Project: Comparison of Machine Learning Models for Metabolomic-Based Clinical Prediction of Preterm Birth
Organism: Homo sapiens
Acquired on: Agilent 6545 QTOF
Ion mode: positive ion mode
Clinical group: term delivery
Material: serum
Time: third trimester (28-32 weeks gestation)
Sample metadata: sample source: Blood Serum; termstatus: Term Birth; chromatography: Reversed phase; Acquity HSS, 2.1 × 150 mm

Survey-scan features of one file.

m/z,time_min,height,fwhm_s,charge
261.157,4.71,7.3e2,4,-
267.120,4.71,6.9e2,6,-
471.195,4.71,6.8e2,4,-
217.143,4.71,6.2e2,3,-
189.050,4.71,3.3e2,2,-
764.442,4.71,2.7e2,2,-
229.107,4.71,8.7e2,4,-
783.947,4.71,7.0e2,10,-
728.915,4.71,5.5e2,13,-
397.159,4.71,5.1e2,7,-
414.235,4.71,4.1e2,18,-
350.226,4.71,3.7e2,4,-
699.440,4.71,3.6e2,7,-
471.736,4.71,3.3e2,2,-
727.912,4.71,2.5e2,3,-
719.910,4.72,1.1e3,12,-
386.204,4.72,1.0e3,3,-
587.836,4.72,5.7e2,13,-
652.882,4.72,3.0e2,2,-
134.118,4.72,2.6e2,2,-
335.136,4.72,7.1e2,3,-
238.180,4.73,7.1e2,3,-
805.960,4.73,4.7e2,11,-
727.414,4.73,3.6e2,11,-
657.874,4.73,2.6e2,3,-
670.882,4.73,5.5e2,15,2
564.357,4.73,4.0e2,3,-
219.099,4.73,3.3e2,2,-
734.419,4.73,2.9e2,8,-
774.942,4.74,1.2e3,9,2
251.125,4.74,7.2e2,10,-
751.431,4.74,4.0e2,14,-
452.736,4.74,3.7e2,2,-
784.950,4.74,3.1e2,7,-
427.741,4.74,7.0e2,15,-
726.918,4.74,4.2e2,17,-
172.133,4.74,3.9e2,2,-
115.960,4.74,3.0e2,6,-
831.479,4.75,5.9e2,16,-
775.946,4.75,5.6e2,13,2
750.426,4.75,4.7e2,16,-
679.887,4.75,3.4e2,6,-
677.397,4.76,7.9e2,9,1
784.449,4.76,7.0e2,12,-
168.138,4.77,8.0e2,3,-
329.156,4.77,5.1e2,13,-
806.461,4.77,4.4e2,12,-
861.493,4.77,4.2e2,13,2
428.243,4.77,4.1e2,14,-
783.446,4.77,3.1e2,9,-
643.371,4.77,5.5e2,12,-
218.115,4.77,4.2e2,3,-
713.409,4.77,3.4e2,15,-
100.112,4.77,2.6e2,2,-
839.481,4.78,7.5e2,12,2
726.415,4.78,4.9e2,18,-
283.115,4.78,4.7e2,20,-
592.345,4.78,3.9e2,9,-
126.091,4.78,8.0e2,2,-
782.946,4.78,3.7e2,12,-
251.175,4.78,3.5e2,1,-
106.004,4.78,3.4e2,12,-
405.759,4.79,5.8e2,10,-
100.076,4.79,3.5e2,22,-
830.476,4.79,9.5e2,14,2
461.293,4.79,3.8e2,11,-
838.481,4.80,4.5e2,14,-
539.812,4.80,3.8e2,10,-
840.484,4.80,3.4e2,10,-
943.988,4.80,3.4e2,5,-
469.277,4.80,2.8e2,2,-
642.869,4.80,6.7e2,12,-
209.114,4.80,5.1e2,9,-
261.156,4.80,4.1e2,3,-
139.076,4.81,1.1e3,3,-
895.015,4.81,5.6e2,11,-
211.143,4.81,5.6e2,3,-
209.079,4.81,4.2e2,5,-
917.028,4.82,3.1e2,9,2
165.089,4.82,8.6e2,4,-
272.185,4.82,8.5e2,4,-
781.950,4.82,4.3e2,15,-
249.109,4.82,3.3e2,2,-
845.488,4.82,2.6e2,7,-
215.126,4.82,2.5e2,2,-
895.516,4.83,5.8e2,11,-
837.986,4.83,4.3e2,14,-
643.873,4.83,2.8e2,4,-
421.239,4.83,6.8e2,6,-
788.464,4.83,5.6e2,18,-
191.068,4.83,5.5e2,4,-
951.050,4.83,5.2e2,11,-
580.345,4.83,4.5e2,7,-
472.283,4.83,4.1e2,13,-
698.403,4.84,6.9e2,12,2
613.339,4.84,5.4e2,3,-
475.324,4.84,3.3e2,3,-
318.164,4.84,7.2e2,3,-
886.010,4.84,6.8e2,12,2
847.505,4.84,5.8e2,19,-
527.818,4.84,4.4e2,15,-
88.509,4.84,4.1e2,16,-
180.045,4.84,3.7e2,2,-
733.424,4.84,3.6e2,14,-
894.014,4.84,3.4e2,7,-
699.407,4.84,2.9e2,9,-
594.844,4.85,1.2e3,15,-
753.937,4.85,5.4e2,14,-
896.018,4.85,3.2e2,6,-
942.045,4.85,6.5e2,13,2
516.826,4.85,3.8e2,11,-
317.156,4.85,3.7e2,7,-
220.935,4.85,2.8e2,4,-
846.504,4.86,1.1e3,16,-
225.110,4.86,6.1e2,9,-
950.548,4.86,5.1e2,15,1
782.451,4.86,5.0e2,19,-
225.073,4.87,9.2e2,5,-
837.483,4.87,5.2e2,16,-
893.518,4.87,4.2e2,15,-
207.100,4.87,3.4e2,3,-
824.476,4.87,2.9e2,4,-
957.570,4.87,7.4e2,16,-
941.544,4.87,6.8e2,12,-
595.345,4.87,4.3e2,18,-
134.118,4.87,3.5e2,7,-
790.955,4.87,2.6e2,4,-
229.104,4.88,9.5e2,7,-
754.439,4.88,5.1e2,14,2
545.817,4.88,3.7e2,14,-
862.499,4.88,3.6e2,18,-
997.078,4.88,5.3e2,9,-
372.225,4.89,5.4e2,3,-
352.165,4.89,5.0e2,3,-
153.054,4.89,4.1e2,3,-
490.282,4.89,3.0e2,7,-
691.413,4.89,3.0e2,3,-
162.089,4.89,4.6e2,3,-
181.084,4.89,4.5e2,8,-
899.530,4.89,4.0e2,20,-
193.997,4.89,2.9e2,4,-
973.065,4.89,2.8e2,3,2
140.107,4.90,6.4e2,3,-
703.413,4.90,4.8e2,12,-
528.319,4.90,4.0e2,8,-
893.017,4.90,3.6e2,12,-
943.989,4.90,2.9e2,8,-
639.387,4.90,2.8e2,7,-
844.491,4.90,2.7e2,4,-
809.471,4.90,6.6e2,12,-
239.126,4.90,6.1e2,5,-
902.523,4.90,3.5e2,9,-
997.579,4.91,6.4e2,12,-
998.080,4.91,3.7e2,10,-
887.515,4.91,3.3e2,8,-
694.418,4.91,2.7e2,2,-
706.413,4.91,7.1e2,13,-
211.096,4.91,4.1e2,2,-
789.460,4.91,3.7e2,20,-
233.079,4.92,1.1e3,3,-
221.078,4.92,1.0e3,3,-
650.879,4.92,5.6e2,17,-
809.972,4.92,5.0e2,11,2
865.004,4.92,4.4e2,12,2
972.561,4.92,3.4e2,11,-
100.111,4.92,2.8e2,4,-
958.570,4.93,4.4e2,17,-
949.053,4.93,3.0e2,8,2
583.351,4.93,3.7e2,13,2
901.523,4.93,2.9e2,2,-
894.020,4.93,2.4e2,3,-
656.884,4.94,4.5e2,15,-
920.538,4.94,4.3e2,14,-
998.581,4.94,2.8e2,6,-
340.177,4.94,4.9e2,3,-
249.109,4.94,3.5e2,4,-
948.551,4.94,3.5e2,13,-
900.526,4.95,3.9e2,21,-
747.436,4.95,3.8e2,13,-
572.360,4.95,3.3e2,8,-
288.033,4.95,7.4e2,3,-
490.320,4.96,1.1e3,3,-
109.064,4.96,4.8e2,3,-
115.961,4.96,3.7e2,9,-
921.039,4.96,3.5e2,10,-
783.452,4.96,2.4e2,3,-
936.543,4.96,2.3e2,2,-
329.156,4.96,6.0e2,7,-
601.350,4.96,5.1e2,14,2
657.385,4.96,4.7e2,12,-
169.086,4.96,4.4e2,3,-
100.076,4.96,3.4e2,5,-
844.491,4.96,2.7e2,6,-
140.094,4.97,4.1e2,2,-
638.885,4.97,4.1e2,10,-
279.181,4.97,3.8e2,2,-
880.514,4.97,3.1e2,11,-
802.479,4.97,2.8e2,3,-
465.266,4.98,5.0e2,5,-
265.104,4.98,4.4e2,3,-
